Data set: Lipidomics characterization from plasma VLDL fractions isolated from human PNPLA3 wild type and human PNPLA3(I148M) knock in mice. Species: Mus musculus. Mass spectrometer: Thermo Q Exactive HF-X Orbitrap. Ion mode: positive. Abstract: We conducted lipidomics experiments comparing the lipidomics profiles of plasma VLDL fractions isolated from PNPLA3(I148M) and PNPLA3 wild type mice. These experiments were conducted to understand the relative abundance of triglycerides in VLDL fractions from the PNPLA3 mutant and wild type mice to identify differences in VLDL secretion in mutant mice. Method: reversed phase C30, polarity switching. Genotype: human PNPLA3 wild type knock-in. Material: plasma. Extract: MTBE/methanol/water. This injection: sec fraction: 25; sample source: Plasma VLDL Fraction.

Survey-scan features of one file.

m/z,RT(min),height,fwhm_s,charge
372.199,25.39,3.4e5,8,-
365.229,25.39,3.4e5,13,-
233.140,25.39,3.4e5,8,-
383.215,25.39,3.4e5,7,-
469.252,25.39,3.4e5,5,-
277.202,25.39,3.4e5,16,-
307.176,25.39,3.3e5,6,-
308.183,25.39,3.3e5,11,-
213.207,25.39,3.3e5,13,-
357.188,25.39,3.3e5,6,-
230.186,25.39,3.2e5,12,-
266.161,25.39,3.2e5,9,-
348.178,25.39,3.2e5,6,-
349.209,25.39,3.2e5,5,-
212.114,25.39,3.0e5,7,-
322.198,25.39,3.0e5,10,-
201.171,25.39,3.0e5,22,-
399.210,25.39,2.9e5,6,-
338.193,25.39,2.9e5,10,-
437.225,25.39,2.9e5,4,-
277.177,25.39,2.8e5,14,-
291.218,25.39,2.8e5,21,-
439.241,25.39,2.8e5,8,-
205.075,25.39,2.7e5,11,-
205.108,25.39,2.7e5,9,-
281.208,25.39,2.7e5,18,-
407.215,25.39,2.6e5,7,-
265.132,25.39,2.5e5,7,-
391.245,25.39,2.5e5,7,-
333.166,25.39,2.5e5,12,-
366.188,25.39,2.5e5,6,-
365.155,25.39,2.4e5,4,-
317.208,25.39,2.4e5,17,-
271.176,25.39,2.3e5,23,-
224.831,25.39,2.3e5,9,-
334.198,25.39,2.2e5,9,-
292.176,25.39,2.2e5,13,-
303.193,25.39,2.1e5,11,-
264.145,25.39,2.1e5,8,-
289.238,25.39,2.0e5,19,-
379.245,25.39,1.9e5,16,-
275.186,25.39,1.9e5,22,-
220.156,25.39,1.9e5,12,-
284.171,25.39,1.8e5,6,-
283.188,25.40,8.1e5,10,-
265.177,25.40,6.5e5,10,-
283.213,25.40,6.2e5,11,-
409.231,25.40,4.4e5,6,-
305.172,25.40,4.2e5,10,-
352.209,25.40,3.8e5,8,-
333.203,25.40,3.6e5,11,-
251.161,25.40,3.5e5,13,-
467.236,25.40,3.5e5,6,-
309.240,25.40,3.3e5,13,-
366.225,25.40,3.2e5,3,-
293.197,25.40,3.1e5,19,-
233.176,25.40,3.0e5,11,-
349.198,25.40,3.0e5,7,-
350.193,25.40,2.9e5,6,-
263.161,25.40,2.9e5,11,-
250.166,25.40,2.8e5,13,-
340.172,25.40,2.8e5,6,-
393.236,25.40,2.6e5,7,-
238.130,25.40,2.5e5,10,-
232.155,25.40,2.2e5,160,-
355.245,25.40,2.2e5,15,-
213.171,25.41,7.1e5,18,-
210.173,25.41,6.4e5,7,-
235.192,25.41,5.6e5,19,-
269.233,25.41,5.3e5,9,-
289.116,25.41,4.3e5,13,-
412.318,25.41,4.2e5,11,-
331.224,25.41,4.2e5,13,-
291.156,25.41,4.1e5,12,-
242.172,25.41,3.8e5,8,-
307.150,25.41,3.6e5,12,-
319.187,25.41,3.5e5,9,-
381.236,25.41,3.2e5,7,-
247.104,25.41,2.8e5,4,-
339.250,25.41,2.6e5,25,-
327.214,25.41,2.6e5,24,-
257.197,25.41,2.6e5,7,-
296.208,25.41,2.2e5,13,-
363.154,25.41,2.1e5,18,-
259.070,25.41,2.1e5,8,-
278.161,25.41,1.7e5,8,-
295.224,25.43,6.7e5,14,-
398.303,25.43,6.2e5,11,-
281.233,25.43,6.1e5,15,-
211.093,25.43,5.8e5,14,-
347.255,25.43,4.7e5,14,-
280.097,25.43,4.6e5,19,-
307.224,25.43,4.0e5,13,-
301.223,25.43,3.9e5,11,-
234.135,25.43,3.6e5,14,-
403.318,25.43,3.3e5,14,-
291.193,25.43,3.0e5,13,-
305.245,25.43,2.7e5,12,-
216.146,25.43,2.7e5,26,-
317.244,25.43,2.5e5,7,-
